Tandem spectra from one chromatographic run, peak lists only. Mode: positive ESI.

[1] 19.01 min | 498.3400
480.3754 100
479.3857 41
184.0131 25
184.9976 10
104.0779 7
489.5217 5
481.3246 5
186.0254 5
478.4205 4
105.1107 3
442.3242 2

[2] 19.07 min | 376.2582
358.3464 100
359.3195 46
293.2126 32
341.3351 19
302.3131 18
320.2049 11
331.3590 9
313.2101 8
330.3487 7
299.1941 6
123.1230 6
316.2904 6
255.2592 5
265.2067 5
344.3449 5
276.3244 4
317.3141 4
292.2465 4
301.3375 4
157.1551 4
318.2721 4
226.8066 4
209.2247 4
179.2169 4
246.2699 4
291.1660 3
346.1177 3
221.2750 3
332.3831 3
237.2179 3
269.1611 3
233.1911 3
289.1230 3
268.1212 3
304.2787 3
295.3499 3

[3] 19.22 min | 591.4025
533.3965 100
574.4932 26
573.4614 11
531.4463 4
534.1594 4

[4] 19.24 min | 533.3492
515.4004 100
392.3062 54
516.3603 47
524.9119 36
473.4282 26
475.4415 24
421.3168 20
514.3586 15
391.2193 11
497.1803 9
498.3749 9
420.3152 9
472.5401 8
432.4158 8
457.4283 8
477.3362 8
471.4039 8
403.3015 8
458.4068 7
489.4438 6
439.3765 6
445.2907 6
460.6795 5
504.1258 5
469.4275 5
501.4335 5
269.2419 5
487.0897 5
317.7481 5
205.1196 4
289.1804 4
474.4636 4
491.4891 4
123.0462 4
407.3558 4
357.2471 3

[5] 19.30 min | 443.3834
425.3401 100
426.3964 37
387.3064 20
300.1470 18
383.2717 17
434.9773 16
385.3031 14
398.4135 14
411.3788 14
407.2831 10
299.2199 10
313.2222 9
359.4086 9
369.2402 8
323.2483 8
324.3426 7
283.0627 6
321.2404 6
397.3379 6
291.2898 5
408.3722 5
281.2053 5
343.9242 5
265.2549 5
255.2342 5
380.2978 5
221.0627 5
273.2259 5
399.4698 4
325.3104 4
297.1478 4
412.4133 4
343.2000 4
241.1530 4
225.2075 4
191.2104 4

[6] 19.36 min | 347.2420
291.1744 100
329.3264 48
235.1332 23
319.3452 7
225.2426 5
330.4038 5
193.1332 4
301.3153 3
263.2863 3
311.2749 3
179.1507 3
291.9875 3
189.1230 3
221.1940 3
149.1467 2
165.1484 2
123.1501 2
191.0349 2
305.3578 2
151.1217 2
219.2257 2

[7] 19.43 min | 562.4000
544.4434 100
545.4626 76
450.4575 21
543.5309 20
530.5818 16
502.5284 15
526.4669 12
475.4198 11
527.4046 11
503.5034 9
516.6971 9
504.4471 9
449.6826 9
461.3803 8
455.6576 8
478.4213 7
499.5430 7
553.3560 7
454.2717 7
483.2049 7
491.4298 7
554.0776 6
509.5636 6
542.4628 6
445.3875 6
501.3865 6
550.5831 6
319.3653 5
276.8783 5
451.4023 5
362.1335 5
517.3641 5
276.1759 5
546.3989 5
529.8835 5
430.4288 5

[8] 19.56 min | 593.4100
535.4115 100
575.5408 30
534.4122 24
533.4618 19
576.4275 14
584.8381 7
561.4171 6
405.3808 5
537.3190 5
463.2645 5
505.4039 4
481.5092 4
517.5077 4
335.3416 4
350.3272 4
480.5799 3
563.4778 3
506.4332 3
577.2755 3
557.5154 3
341.2054 3
343.3797 3
435.3795 3
365.3544 3
519.4904 2
311.1971 2
574.5361 2
531.9392 2
548.6754 2
451.3155 2
255.2163 2
400.7175 2
281.3078 2
495.4612 2
367.0249 2

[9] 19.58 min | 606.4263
588.5120 100
265.2177 90
494.4953 45
589.4591 41
267.3137 34
594.8565 31
493.5212 24
551.3048 20
247.2110 19
184.0747 18
532.5214 18
531.4597 15
574.3693 15
466.5574 14
571.4390 13
492.4966 13
322.3036 12
465.4810 12
570.4389 12
321.2882 12
548.5915 11
550.4115 11
516.6063 11
149.1652 10
519.4701 10
522.3176 10
547.4119 10
309.2943 10
545.4871 10
560.5046 9
475.3647 9
549.7167 9
131.9473 9
137.0665 8
598.4789 8
390.3143 8

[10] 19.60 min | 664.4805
608.5197 100
606.4779 92
647.5021 71
646.5661 38
552.5500 29
309.3087 21
607.5833 18
653.3341 18
605.6409 18
609.4084 15
601.4841 13
551.3813 12
629.6216 10
535.4976 10
603.9902 9
544.5118 9
321.3616 9
549.7193 8
519.5971 8
310.3719 8
628.4723 6
604.8357 6
633.8795 6
566.6973 5
524.1868 5
590.5734 5
655.5480 4
255.1810 4
529.7045 4
588.4592 4
505.4579 4
611.4926 4
534.3823 4
437.2934 4
532.5707 4
547.7172 4

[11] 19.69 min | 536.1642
299.0611 100
281.0505 65
149.0446 54
415.0356 46
344.9758 22
359.0278 16
167.0552 14
221.0838 11
223.0631 10
341.0171 9
239.0943 6
326.9653 4
225.0425 4
147.0653 3
503.1067 3
355.0699 2

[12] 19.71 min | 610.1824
355.0692 100
285.0089 29
221.0838 24
299.0608 21
149.0445 16
239.0943 15
281.0503 13
415.0355 10
400.9837 10
418.9938 7
167.0551 5
344.9757 4
266.9984 4
184.0730 3
489.0542 2
225.0422 2

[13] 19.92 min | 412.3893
394.3387 100
395.3279 88
333.3795 26
367.3581 23
290.2229 22
352.4370 22
365.4402 16
269.2580 16
183.1354 16
283.2571 15
354.4291 15
272.2099 13
380.3984 13
271.2466 12
340.3834 11
306.3307 10
376.3952 9
289.2329 9
366.4382 9
353.2994 9
313.3051 7
370.3732 7
165.1309 6
377.3571 6
310.2978 5
369.3380 5
356.2835 5
325.2447 5
277.2237 5
296.2955 4
262.2757 4
123.1565 4
220.1690 4
280.2933 4
314.3410 4
396.2396 4

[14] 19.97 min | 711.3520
653.2985 100
597.2363 27
369.1813 16
678.4073 13
255.2308 7
534.3497 4
443.2377 4
256.2350 3
502.3195 3
184.0733 3
140.1429 3
613.4719 2

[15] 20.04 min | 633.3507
216.1225 100
633.3499 68
419.2295 64
123.1165 24
136.0520 23
383.2528 15
570.3496 7
597.3732 7
218.1300 6
100.0755 5
242.1375 4
159.0647 4
539.3322 4
176.0914 4
298.2008 4
202.1069 3
356.2292 3
567.3632 3
445.2452 2
379.1979 2
115.0389 2
182.1534 2

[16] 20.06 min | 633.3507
597.4281 100
419.2425 49
216.0695 20
383.2290 9
615.3827 6
567.4408 5
570.5082 4
501.3549 3
575.4106 3
616.4274 3

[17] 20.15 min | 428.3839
318.9375 100
411.3438 98
410.3318 66
341.0243 63
285.1396 58
270.2684 27
316.2274 26
269.1615 23
209.0142 16
393.3137 15
368.3024 14
365.3093 14
272.2111 13
343.2193 12
315.3406 11
383.3491 11
370.3927 8
298.3587 8
123.0174 8
396.2062 8
288.2657 7
369.4437 7
382.3351 7
358.9598 6
299.2408 6
297.2546 6
339.2659 6
372.4091 6
302.1702 5
186.1462 5
271.1922 5
309.3387 5
287.2737 5
128.9034 4
328.3577 4
314.3761 3

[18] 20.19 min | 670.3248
653.3992 100
652.4554 28
636.7081 13
555.5895 9
594.6129 9
611.5635 8
621.5459 7
557.5909 6
612.5733 6
610.6700 5
638.3740 5
627.2262 5
635.5148 5
608.5919 5
367.2421 5
539.5206 4
654.1332 4
634.6102 4
593.6475 3
365.7801 3
487.2519 3
553.5280 3
597.4803 3
355.2468 3
609.8948 3
558.5767 3
572.6207 3
244.2181 3
482.4692 2
596.7281 2
585.4413 2
485.4114 2
533.5591 2
517.4977 2
441.3148 2
426.3123 2

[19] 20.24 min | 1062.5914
1045.6656 100
920.9216 20
1027.7428 14
1031.7861 13
976.8591 13
1044.7582 13
877.6689 12
993.6237 10
1019.6884 10
977.8381 9
728.4379 9
858.6451 8
777.5663 7
828.6809 7
856.6259 7
781.9457 6
975.6008 6
602.4860 6
672.4741 6
921.8553 6
888.5796 6
1030.9393 6
930.8350 5
823.7893 5
760.4973 5
707.5745 5
953.4822 5
593.5442 5
970.9229 4
534.3649 4
797.5087 4
954.8840 4
911.8494 4
445.3114 4
741.4745 4
537.5322 4

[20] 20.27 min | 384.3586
366.3446 100
367.3030 71
255.2168 23
227.1860 22
349.3474 13
324.3875 11
339.3340 11
348.3696 9
326.3280 8
328.2676 8
338.3262 6
340.3207 6
352.4268 5
365.7078 5
244.2871 5
299.2188 4
368.3908 4
325.3522 4
310.2727 4
334.8665 4
258.2804 3
296.2773 3
241.2648 3
268.3129 3
306.3308 3
226.2268 3
137.0803 2
312.2676 2
331.3527 2
336.2837 2
184.1527 2
342.3208 2
323.3549 2
271.3373 2
150.1398 2
196.2234 2

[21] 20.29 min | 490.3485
472.3865 100
473.4572 88
213.2420 29
434.2900 26
413.4061 25
455.3773 22
432.4373 22
256.2887 17
430.3666 16
255.3226 16
481.5311 15
427.3011 14
115.1363 8
405.1625 7
360.2838 7
445.3419 7
301.2812 7
425.3647 6
431.3810 6
402.0294 6
416.4781 6
435.0226 6
433.3810 6
378.3829 6
462.4435 6
398.4082 6
288.3120 5
343.0097 5
417.3553 5
371.3589 5
399.3487 5
474.6885 5
403.1076 5
125.0785 5
444.4691 4
401.2472 4

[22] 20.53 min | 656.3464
199.1323 100
215.1273 25
133.0855 14
600.2478 13
544.1923 8
255.2303 7
109.1012 6
169.1219 6
243.1577 6
541.3706 5
127.0749 5
527.3674 4
95.0857 4
370.1849 3
171.1378 3
446.0568 3
155.1053 3
413.8691 3
107.0848 3
369.1805 3
193.8806 3
199.2470 3
611.4161 3
639.6273 3
137.0461 2
563.0867 2
108.1390 2
265.8272 2

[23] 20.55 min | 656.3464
639.4645 100
638.4844 32
600.3668 32
463.2867 28
199.0592 18
215.0867 16
479.3966 12
605.5295 11
621.5204 11
598.4474 10
611.5597 8
607.4820 8
581.4378 8
599.2733 8
597.3703 6
303.1901 6
587.5911 6
593.4508 6
624.5518 5
498.4711 4
541.5980 4
347.2664 4
543.5729 4
515.3845 4
640.4938 4
499.3803 4
500.5705 4
620.4993 4
571.5562 4
454.3881 4
524.6126 4
497.4417 4
596.3221 4
408.3846 3
558.8168 3
171.2096 3

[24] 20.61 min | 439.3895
421.3846 100
422.4112 68
383.3872 29
379.3287 17
351.3745 16
381.4229 12
403.4468 11
393.4307 9
317.3102 8
395.3599 8
365.4056 7
289.3055 7
361.3976 7
407.4410 6
333.3682 5
255.2447 4
307.2593 4
409.3946 4
261.2722 4
325.2746 4
123.1570 4
397.3032 4
380.4111 4
239.2123 4
311.3700 4
282.9193 4
267.2771 3
149.1365 3
253.2429 3
197.2203 3
285.3148 3
377.2957 3
265.2203 3
235.2329 3
309.3561 3
343.2695 3

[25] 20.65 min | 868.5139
371.1845 100
654.4591 64
453.3089 44
499.3680 42
216.0685 33
581.4173 32
821.5554 31
298.1550 21
736.5496 20
571.3597 16
699.5023 12
324.2026 10
683.7318 5
693.4788 5
202.0340 5
538.4574 5
397.2098 5
416.3595 4
781.6750 4
851.6096 4
680.5046 3
614.4542 3
371.9369 3
661.6845 3
406.3088 2

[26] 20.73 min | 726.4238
639.4131 100
627.6175 18
709.6208 14
628.6661 13
708.6376 8
667.6228 7
666.6663 6
356.7774 4
640.2296 3
392.3616 3
255.3094 3
668.5007 3
691.6173 3
707.6719 2
605.7773 2
606.8336 2
680.5441 2

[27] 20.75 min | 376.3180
358.2888 100
359.1735 53
341.2402 30
293.2162 22
330.2784 14
340.3610 13
302.2021 13
292.2820 12
234.2712 9
120.0706 8
348.4238 8
313.2625 8
246.1874 6
123.1443 6
151.0855 5
222.2400 5
316.1848 5
299.2231 5
320.3009 5
260.8788 4
209.1712 4
99.1177 4
179.0262 4
323.1866 4
248.2419 3
247.2512 3
250.1564 3
254.2866 3
264.1367 3
319.2328 3
203.0960 3
173.1016 3
109.0968 3
204.2094 3
288.2695 3
236.2566 3

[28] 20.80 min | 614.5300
502.4793 100
475.4480 27
503.4633 13
460.4428 11
501.5028 9
476.4346 5
597.5181 4
140.0757 4
599.5765 4
363.2893 3
415.2928 3

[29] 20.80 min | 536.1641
299.0610 100
281.0504 62
149.0445 53
415.0356 45
344.9756 21
359.0275 16
167.0551 15
223.0630 10
221.0840 10
341.0172 8
239.0942 6
326.9645 4
225.0426 4
147.0652 3
355.0690 3
503.1057 2

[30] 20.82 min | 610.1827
355.0689 100
285.0087 28
221.0837 25
299.0608 21
149.0444 17
239.0942 15
281.0503 12
400.9833 11
526.3631 9
415.0352 9
418.9940 7
344.9753 5
167.0549 5
266.9980 4
225.0422 2
489.0546 2

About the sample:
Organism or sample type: Homo sapiens
MS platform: LTQ Orbitrap Velos
Study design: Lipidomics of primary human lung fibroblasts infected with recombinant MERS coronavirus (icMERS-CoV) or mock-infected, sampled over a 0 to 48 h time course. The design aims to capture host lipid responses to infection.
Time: 48 h
Method: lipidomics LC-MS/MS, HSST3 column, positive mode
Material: primary lung fibroblasts
Treatment: icMERS-CoV infection
Project: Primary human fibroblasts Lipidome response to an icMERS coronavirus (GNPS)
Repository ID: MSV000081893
